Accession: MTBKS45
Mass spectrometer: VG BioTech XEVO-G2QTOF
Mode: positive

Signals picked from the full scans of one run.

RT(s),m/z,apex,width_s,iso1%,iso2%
354,130.969,4.3e2,1,-,-
354,156.966,3.4e2,2,-,-
354,199.988,3.9e2,2,-,-
354,184.983,2.6e2,1,-,-
355,182.986,5.1e2,2,-,-
355,207.065,3.2e2,1,-,-
355,184.985,3.2e2,1,-,-
355,199.989,4.6e2,1,-,-
356,171.148,4.4e2,0,-,-
356,158.003,3.9e2,3,-,-
356,110.520,2.7e2,2,-,-
356,199.985,3.0e2,1,-,-
356,159.962,2.9e2,1,-,-
356,141.958,5.4e2,6,-,-
357,171.996,3.7e2,1,-,-
358,137.986,3.2e2,2,-,-
358,182.960,2.6e2,1,-,-
358,158.005,5.3e2,1,-,-
359,171.993,3.3e2,1,-,-
359,182.987,5.0e2,1,-,-
359,156.967,2.8e2,1,-,-
360,137.988,2.8e2,1,-,-
360,158.001,3.6e2,2,-,-
360,171.151,3.4e2,2,-,-
360,159.964,2.9e2,2,-,-
360,184.988,3.4e2,1,-,-
360,110.521,3.2e2,1,-,-
360,113.963,4.1e2,1,-,-
360,171.995,2.8e2,1,-,-
360,199.990,3.7e2,4,-,-
360,176.971,3.4e2,1,-,-
360,182.984,4.3e2,3,-,-
361,182.988,4.0e2,1,-,-
361,156.966,3.5e2,2,-,-
361,171.993,4.6e2,1,-,-
361,158.004,4.5e2,1,-,-
362,111.520,3.0e2,2,-,-
362,137.986,3.4e2,1,-,-
362,169.977,3.7e2,2,-,-
363,110.520,3.5e2,1,-,-
363,154.991,3.9e2,2,-,-
363,182.986,4.7e2,1,-,-
363,111.523,3.0e2,1,-,-
363,130.011,2.6e2,1,-,-
363,159.964,3.9e2,1,-,-
363,171.994,3.4e2,1,-,-
363,159.968,4.1e2,2,-,-
364,182.988,5.2e2,1,-,-
364,184.984,3.6e2,1,-,-
365,182.988,4.1e2,1,-,-
365,199.990,4.6e2,1,-,-
365,128.950,4.3e2,3,-,-
366,111.521,3.0e2,1,-,-
366,182.986,6.0e2,2,-,-
366,128.953,3.8e2,2,-,-
366,199.987,3.0e2,1,-,-
366,156.969,2.6e2,1,-,-
366,184.987,3.3e2,2,-,-
367,199.991,3.2e2,1,-,-
367,184.986,2.9e2,1,-,-
367,171.993,4.4e2,2,-,-
367,110.522,3.8e2,1,-,-
367,158.004,3.8e2,3,-,-
368,176.971,3.6e2,2,-,-
370,279.095,2.8e2,1,-,-
370,158.002,4.3e2,1,-,-
370,171.995,3.2e2,1,-,-
370,171.149,2.9e2,1,-,-
371,128.949,3.4e2,1,-,-
371,184.990,3.0e2,1,-,-
371,184.985,3.8e2,2,-,-
371,182.987,3.5e2,1,-,-
372,171.148,3.5e2,1,-,-
372,171.990,2.8e2,1,-,-
372,154.991,5.2e2,2,-,-
372,163.041,5.1e2,1,-,-
372,163.038,5.8e2,1,-,-
372,111.519,2.6e2,1,-,-
373,137.987,4.1e2,1,-,-
373,159.963,2.8e2,1,-,-
373,171.151,3.0e2,1,-,-
374,137.990,3.2e2,1,-,-
374,139.987,2.7e2,1,-,-
374,141.960,5.0e2,2,-,-
375,156.968,3.1e2,2,-,-
375,182.986,5.3e2,3,-,-
375,199.990,3.1e2,1,-,-
376,113.964,2.8e2,3,-,-
376,171.992,3.1e2,4,-,-
376,226.181,5.8e2,1,-,-
376,137.988,3.3e2,1,-,-
376,199.989,4.8e2,4,-,-
376,111.521,3.2e2,1,-,-
377,184.985,4.0e2,2,-,-
377,128.951,4.7e2,1,-,-
378,154.990,4.4e2,4,-,-
378,182.989,3.6e2,1,-,-
378,141.959,5.0e2,3,-,-
378,279.093,3.1e2,2,-,-
378,159.965,3.2e2,3,-,-
378,112.519,3.0e2,1,-,-
379,158.003,5.7e2,3,-,-
379,182.986,5.2e2,2,10,-
379,141.957,3.7e2,1,-,-
379,141.959,5.4e2,2,-,-
380,111.521,3.4e2,1,-,-
380,184.983,3.3e2,2,-,-
381,154.990,3.2e2,1,-,-
381,156.966,2.9e2,2,-,-
382,169.977,4.2e2,1,-,-
382,158.003,3.8e2,2,-,-
382,171.993,3.7e2,1,-,-
382,137.988,2.9e2,4,-,-
382,154.993,2.8e2,1,-,-
382,199.990,3.8e2,1,-,-
382,111.522,3.3e2,1,-,-
383,184.984,2.8e2,2,-,-
383,111.522,3.2e2,1,-,-
383,154.990,4.4e2,3,-,-
384,110.522,3.0e2,1,-,-
385,130.008,2.7e2,1,-,-
386,169.981,3.3e2,1,-,-
386,184.985,4.7e2,1,-,-
386,199.985,3.9e2,1,-,-
386,199.993,2.9e2,1,-,-
386,156.970,3.2e2,1,-,-
386,112.517,3.0e2,1,-,-
386,128.953,3.5e2,1,-,-
387,141.959,4.6e2,3,-,-
387,111.522,2.7e2,1,-,-
387,154.990,4.6e2,1,-,-
388,169.980,3.0e2,2,-,-
389,111.522,3.8e2,1,-,-
389,169.974,2.8e2,1,-,-
389,158.003,4.5e2,1,-,-
389,141.962,2.8e2,1,-,-
390,159.964,3.1e2,1,-,-
390,154.991,4.1e2,3,-,-
390,169.977,3.1e2,2,-,-
390,199.991,3.7e2,2,-,-
391,184.988,3.8e2,2,-,-
391,111.524,3.3e2,2,-,-
391,169.980,2.6e2,1,-,-
391,110.520,3.3e2,2,-,-
391,113.964,3.3e2,3,-,-
391,182.982,4.3e2,3,-,-
391,171.148,3.2e2,1,-,-
392,137.989,3.7e2,1,-,-
392,141.963,3.5e2,2,-,-
392,171.993,4.6e2,2,-,-
392,159.966,2.9e2,2,-,-
393,199.984,2.7e2,1,-,-
393,169.980,3.3e2,1,-,-
393,184.985,4.6e2,5,-,-
393,199.990,4.5e2,1,-,-
393,128.951,4.2e2,1,-,-
394,156.967,3.1e2,1,-,-
394,171.991,2.7e2,1,-,-
395,110.520,2.8e2,1,-,-
395,111.521,3.1e2,3,-,-
395,171.995,3.1e2,1,-,-
395,199.991,4.2e2,1,-,-
396,141.959,5.8e2,3,-,-
396,137.988,4.3e2,2,-,-
396,171.992,3.4e2,1,-,-
396,182.986,4.7e2,3,-,-
396,130.010,2.8e2,1,-,-
397,113.963,3.6e2,1,-,-
397,137.985,2.6e2,1,-,-
397,128.951,4.1e2,4,-,-
397,169.978,3.6e2,1,-,-
398,171.992,3.0e2,2,-,-
398,199.992,5.0e2,1,-,-
399,137.988,3.7e2,2,-,-
399,128.951,5.2e2,1,-,-
399,141.957,3.3e2,1,-,-
399,141.960,4.6e2,2,-,-
400,169.979,3.3e2,4,-,-
400,112.517,2.8e2,1,-,-
400,154.995,2.7e2,1,-,-
400,171.995,3.1e2,3,-,-
401,156.966,3.2e2,1,-,-
401,141.959,4.7e2,3,-,-
401,159.964,4.4e2,1,-,-
401,184.986,4.3e2,3,-,-
401,154.990,4.9e2,2,-,-
401,176.973,2.7e2,1,-,-
401,182.987,4.6e2,4,-,-
402,137.986,2.8e2,1,-,-
402,199.985,3.1e2,1,-,-
402,111.521,3.5e2,1,-,-
402,199.990,4.7e2,0,-,-
403,171.995,3.2e2,2,-,-
403,110.519,2.6e2,1,-,-
404,112.518,3.1e2,1,-,-
404,199.989,5.2e2,5,-,-
404,113.017,2.6e2,1,-,-
404,169.979,3.5e2,2,-,-
405,137.989,4.4e2,1,-,-
405,184.987,4.1e2,2,-,-
405,158.004,4.2e2,2,-,-
406,113.964,3.8e2,3,-,-
406,171.995,3.9e2,1,-,-
407,159.966,3.1e2,2,-,-
407,156.969,3.4e2,2,-,-
407,158.004,4.3e2,1,-,-
407,128.948,2.9e2,1,-,-
408,184.987,4.0e2,1,-,-
408,182.983,4.6e2,1,-,-
408,111.522,4.0e2,1,-,-
408,113.019,3.1e2,1,-,-
408,154.992,5.1e2,3,-,-
408,169.978,4.4e2,2,-,-
409,159.967,3.2e2,3,-,-
409,171.148,3.0e2,2,-,-
410,184.986,3.0e2,0,-,-
410,156.969,3.7e2,1,-,-
411,110.520,3.0e2,0,-,-
411,184.987,4.3e2,1,-,-
411,154.990,4.0e2,1,-,-
411,111.522,3.0e2,1,-,-
411,141.959,5.9e2,4,-,-
411,335.062,3.3e2,0,-,-
412,156.967,3.0e2,3,-,-
412,335.059,3.4e2,1,-,-
412,317.054,3.2e2,3,-,-
412,182.982,4.1e2,1,-,-
412,154.994,2.6e2,1,-,-
413,110.521,3.3e2,2,-,-
413,317.050,4.2e2,1,-,-
413,199.987,3.5e2,1,-,-
413,335.063,3.2e2,1,-,-
413,482.223,3.9e2,1,-,-
414,519.120,2.8e2,1,-,-
414,171.149,3.1e2,1,-,-
414,335.066,4.0e2,2,-,-
414,169.976,3.3e2,1,-,-
414,184.986,4.3e2,3,12,-
415,169.978,3.2e2,3,-,-
415,113.964,4.3e2,2,-,-
416,317.048,3.0e2,1,-,-
416,110.520,2.6e2,1,-,-
416,111.522,3.8e2,1,-,-
417,137.988,3.5e2,1,-,-
417,158.004,3.9e2,5,-,-
417,139.986,3.3e2,1,-,-
418,110.520,2.8e2,1,-,-
418,159.966,3.6e2,4,-,-
418,154.991,3.6e2,2,-,-
418,110.524,2.7e2,1,-,-
419,111.523,2.9e2,1,-,-
419,171.148,2.6e2,1,-,-
420,171.994,3.2e2,3,-,-
420,128.951,5.3e2,0,-,-
421,158.004,4.4e2,1,-,-
421,199.989,4.1e2,4,-,-
421,113.017,3.6e2,1,-,-
422,228.192,3.1e2,1,-,-
422,199.991,3.6e2,1,-,-
423,154.990,4.6e2,5,-,-
423,159.964,3.2e2,4,-,-
423,228.199,4.4e2,1,-,-
423,158.004,3.2e2,2,-,-
423,139.988,2.7e2,1,-,-
423,156.966,3.1e2,3,-,-
424,110.520,3.8e2,1,-,-
424,171.992,3.3e2,2,-,-
424,128.950,4.8e2,1,-,-
424,159.967,3.8e2,1,-,-
424,112.520,2.6e2,1,-,-
424,199.987,4.3e2,3,-,-
425,171.152,2.8e2,1,-,-
425,169.977,3.6e2,3,-,-
426,110.521,3.9e2,1,-,-
426,112.517,2.7e2,1,-,-
426,156.968,2.8e2,1,-,-
427,199.991,4.1e2,3,-,-
427,141.961,5.2e2,1,-,-
427,182.984,3.8e2,1,-,-
427,110.520,3.5e2,4,-,-
427,113.016,2.7e2,1,-,-
427,113.963,3.3e2,4,-,-
427,137.988,3.6e2,1,-,-
427,171.149,3.2e2,1,-,-
428,159.966,2.9e2,1,-,-
428,156.967,2.7e2,1,-,-
428,169.981,2.9e2,1,-,-
428,228.196,3.5e2,1,-,-
428,141.959,5.6e2,3,-,-
428,154.988,2.8e2,1,-,-
428,111.522,5.3e2,1,-,-
428,199.988,4.6e2,3,-,-
429,184.986,6.0e2,8,-,-
429,158.003,3.5e2,3,-,-
430,228.198,3.0e2,2,-,-
431,159.967,2.7e2,2,-,-
431,169.980,3.0e2,1,-,-
431,171.151,2.8e2,2,-,-
432,171.148,4.7e2,1,-,-
432,158.005,3.3e2,1,-,-
432,156.965,2.7e2,3,-,-
432,154.991,4.4e2,1,-,-
432,159.965,3.1e2,1,-,-
432,158.156,2.9e2,1,-,-
433,158.154,3.1e2,1,-,-
433,128.951,5.1e2,3,-,-
434,169.977,3.5e2,5,-,-
434,113.964,4.1e2,1,-,-
434,109.023,3.0e2,1,-,-
434,159.965,3.2e2,2,-,-
434,279.093,2.8e2,1,-,-
435,113.018,2.9e2,1,-,-
435,182.982,4.3e2,1,-,-
435,130.010,4.3e2,1,-,-
435,111.523,3.9e2,1,-,-
435,156.968,2.9e2,1,-,-
436,154.990,4.7e2,1,-,-
436,214.093,4.2e2,0,-,-
436,171.993,3.5e2,7,-,-
437,158.025,4.0e2,1,-,-
437,171.151,3.4e2,3,-,-
437,139.990,2.6e2,2,-,-
437,182.964,2.9e2,1,-,-
437,140.999,2.8e2,2,-,-
438,199.988,5.2e2,3,-,-
438,110.522,3.6e2,1,-,-
438,158.004,4.6e2,1,-,-
438,169.978,3.8e2,2,-,-
438,141.962,4.4e2,1,-,-
438,141.003,3.0e2,1,-,-
438,141.000,5.3e2,1,11,-
438,111.521,4.5e2,1,-,-
439,112.521,3.0e2,1,-,-
439,335.061,3.3e2,2,-,-
439,113.964,3.9e2,1,-,-
439,130.009,2.8e2,1,-,-
440,159.962,3.0e2,1,-,-
440,111.524,3.0e2,0,-,-
440,159.965,3.4e2,4,-,-
440,158.027,5.5e2,3,10,-
440,113.017,3.1e2,1,-,-
440,130.010,2.9e2,0,-,-
441,199.986,3.6e2,1,-,-
441,184.985,5.8e2,2,-,-
441,112.517,2.8e2,2,-,-
441,128.951,4.1e2,5,-,-
441,249.206,2.7e2,1,-,-
441,156.965,2.6e2,3,-,-
441,169.978,4.2e2,1,-,-
441,141.963,3.9e2,1,-,-
441,128.953,3.2e2,1,-,-
442,110.521,3.6e2,1,-,-
442,158.001,3.1e2,1,-,-
442,154.991,3.7e2,3,-,-
442,113.964,3.0e2,3,-,-
442,171.995,2.7e2,1,-,-
443,171.151,2.9e2,2,-,-
443,199.990,4.2e2,1,-,-
443,169.980,3.2e2,3,-,-
443,199.987,4.3e2,1,-,-
444,158.001,3.1e2,2,-,-
444,171.992,2.8e2,2,-,-
444,158.006,2.9e2,1,-,-
444,214.090,2.7e2,1,-,-
445,141.959,5.8e2,4,-,-
445,111.521,3.5e2,4,-,-
445,171.996,3.1e2,0,-,-
445,169.976,2.9e2,1,-,-
445,159.967,3.5e2,1,-,-
445,199.987,4.2e2,1,-,-
445,110.522,2.9e2,1,-,-
446,154.992,3.6e2,2,-,-
446,113.017,3.2e2,1,-,-
446,159.964,2.8e2,1,-,-
447,113.965,3.9e2,0,-,-
447,169.977,3.7e2,3,-,-
447,199.987,4.4e2,2,-,-
447,130.970,3.8e2,1,-,-
447,139.990,3.1e2,0,-,-
448,288.291,6.4e2,2,-,-
448,182.986,5.9e2,3,-,-
448,141.960,3.5e2,1,-,-
448,154.990,4.2e2,2,-,-
448,137.990,2.6e2,1,-,-
449,158.002,3.4e2,2,-,-
449,171.993,4.2e2,2,-,-
449,288.289,5.4e2,1,-,-
449,110.521,3.7e2,1,-,-
450,159.968,3.1e2,1,-,-
450,169.978,2.6e2,2,-,-
450,158.005,3.7e2,2,-,-
451,137.987,2.6e2,1,-,-
451,186.980,2.8e2,1,-,-
451,113.964,3.6e2,3,-,-
452,111.521,4.1e2,3,-,-
452,199.988,4.7e2,2,-,-
452,128.955,3.0e2,0,-,-
452,184.986,4.9e2,6,-,-
453,139.988,3.7e2,1,-,-
453,112.521,2.9e2,1,-,-
